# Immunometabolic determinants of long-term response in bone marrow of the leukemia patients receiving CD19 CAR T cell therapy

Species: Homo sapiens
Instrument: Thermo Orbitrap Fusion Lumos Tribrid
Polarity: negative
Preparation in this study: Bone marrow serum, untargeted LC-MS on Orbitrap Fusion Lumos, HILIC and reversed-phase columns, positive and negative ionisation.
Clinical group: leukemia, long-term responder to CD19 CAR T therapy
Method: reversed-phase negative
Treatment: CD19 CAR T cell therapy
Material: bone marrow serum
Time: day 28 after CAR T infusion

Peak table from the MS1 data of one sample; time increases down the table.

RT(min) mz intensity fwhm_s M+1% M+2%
0.85 265.877 1.6e5 5 - -
0.86 148.950 5.0e5 5 13 45
0.86 114.989 3.0e5 6 - -
0.86 146.961 2.6e5 7 - -
0.86 262.930 2.6e5 4 22 51
0.86 457.874 2.0e5 5 27 22
0.86 286.918 1.8e5 5 19 18
0.88 343.894 4.4e5 5 - -
0.88 380.904 2.9e5 6 - -
0.88 340.946 2.5e5 4 - -
0.88 266.924 1.8e5 6 - -
0.88 132.923 1.1e6 7 - -
0.88 100.934 1.1e6 37 - -
0.88 242.944 7.0e5 4 - -
0.88 408.934 5.5e5 2 27 -
0.88 411.881 4.2e5 2 - -
0.88 184.916 3.2e5 2 - -
0.88 448.892 3.0e5 2 - -
0.88 488.829 2.7e5 2 - -
0.88 479.868 2.7e5 2 - -
0.88 352.911 2.2e5 2 - -
0.88 303.913 2.2e5 6 - -
0.89 439.889 1.2e6 3 - -
0.89 402.899 1.2e6 3 - -
0.89 538.875 1.1e6 3 - -
0.89 507.876 1.1e6 3 - -
0.89 470.887 9.8e5 3 - -
0.89 446.906 8.2e5 5 - -
0.89 378.918 8.0e5 4 - -
0.89 342.873 7.2e5 3 - -
0.89 394.891 6.8e5 6 - -
0.89 365.888 6.5e5 3 - -
0.89 410.861 5.5e5 3 - -
0.89 501.863 4.5e5 3 - -
0.89 310.931 4.4e5 3 - -
0.89 396.891 3.9e5 3 - -
0.89 274.885 3.9e5 2 - -
0.89 200.965 2.7e5 3 - -
0.89 326.904 2.1e5 3 - -
0.89 336.942 2.0e5 2 - -
0.89 102.957 1.9e5 2 - -
0.90 650.868 1.0e6 4 - -
0.90 514.893 9.7e5 5 - -
0.90 582.880 9.2e5 6 - -
0.90 643.851 7.7e5 3 - -
0.90 575.864 7.3e5 3 - -
0.90 711.838 6.5e5 3 - -
0.90 546.835 6.0e5 3 - -
0.90 478.848 5.5e5 3 - -
0.90 779.824 5.2e5 3 - -
0.90 614.823 4.4e5 4 - -
0.90 238.932 3.7e5 4 - -
0.90 682.811 3.5e5 3 - -
0.90 637.838 3.2e5 2 - -
0.90 818.786 3.2e5 4 - -
0.90 648.853 3.1e5 4 - -
0.90 417.048 3.0e5 6 - -
0.90 847.811 2.9e5 4 - -
0.90 433.875 2.9e5 3 - -
0.90 598.854 2.8e5 3 - -
0.90 666.842 2.8e5 5 - -
0.90 569.850 2.8e5 5 - -
0.90 530.866 2.6e5 3 - -
0.90 734.829 1.9e5 3 - -
0.90 600.852 1.8e5 2 - -
0.91 838.853 1.1e6 4 29 -
0.91 718.855 8.8e5 4 - -
0.91 786.843 8.3e5 4 - -
0.91 823.845 7.8e5 5 - -
0.91 906.841 6.2e5 4 - -
0.91 679.882 5.2e5 4 50 -
0.91 850.352 4.4e5 5 - -
0.91 786.344 4.2e5 6 - -
0.91 748.371 3.5e5 5 120 -
0.91 752.350 3.4e5 2 - -
0.91 886.773 3.1e5 3 - -
0.91 750.798 2.6e5 4 - -
0.91 784.829 2.5e5 3 - -
0.91 922.318 2.4e5 3 172 -
0.92 815.857 1.1e6 5 33 -
0.92 747.870 1.0e6 5 41 -
0.92 849.851 1.0e6 4 - -
0.92 883.845 9.0e5 4 - -
0.92 713.876 8.5e5 4 49 -
0.92 789.851 7.8e5 5 - -
0.92 925.826 7.6e5 3 43 -
0.92 951.832 7.4e5 4 - -
0.92 687.870 5.9e5 4 - -
0.92 959.819 5.5e5 4 - -
0.92 816.358 4.7e5 5 74 -
0.92 884.346 4.5e5 3 - -
0.92 854.331 4.0e5 6 153 -
0.92 974.828 3.7e5 6 - -
0.92 756.360 3.6e5 3 68 -
0.92 858.339 3.6e5 3 117 -
0.92 1129.788 3.5e5 2 - -
0.92 805.823 3.5e5 5 - -
0.92 918.339 3.2e5 3 - -
0.92 990.805 3.1e5 3 - -
0.92 888.325 3.1e5 6 - -
